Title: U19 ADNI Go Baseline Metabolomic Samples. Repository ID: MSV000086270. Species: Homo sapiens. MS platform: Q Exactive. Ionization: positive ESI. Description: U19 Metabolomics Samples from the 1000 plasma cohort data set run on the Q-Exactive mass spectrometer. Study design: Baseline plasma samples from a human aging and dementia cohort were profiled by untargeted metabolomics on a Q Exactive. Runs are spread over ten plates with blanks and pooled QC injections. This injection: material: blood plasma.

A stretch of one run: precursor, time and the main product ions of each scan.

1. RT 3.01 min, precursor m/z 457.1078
++++ (above 60% of base peak): 281.0756 | +++ (25-60%): 323.0860	118.9717 | ++ (5-25%): 295.0907	282.0789	178.9925	104.9927	62.9824 | + (below 5%): 439.0954	398.9903	390.0546	347.0885	339.8081	324.0892	159.0029	145.9422	128.9536	119.8534	114.1516	80.9483	60.0118

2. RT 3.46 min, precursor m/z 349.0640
++++ (above 60% of base peak): 303.0575 | +++ (25-60%): 263.0363 | ++ (5-25%): 313.0127	309.0415	304.0618	291.0311	91.0544	90.9771 | + (below 5%): 331.0211	210.2392	203.1835	159.1739	149.1809	69.9494

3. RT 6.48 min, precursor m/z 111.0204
++++ (above 60% of base peak): 88.0046	87.0045 | +++ (25-60%): 97.0098	89.0024 | ++ (5-25%): 98.0075	96.0096	77.9992	70.0657 | + (below 5%): 93.0452	90.9480	83.0610	78.9993	72.9376	70.0293	69.0454	62.0595

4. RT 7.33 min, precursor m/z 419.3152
++++ (above 60% of base peak): 149.0232	71.0861 | +++ (25-60%): 85.1017	57.0706 | ++ (5-25%): 352.9893	194.0393	150.0264	87.0401	87.0375	80.9483	77.8954	65.9293
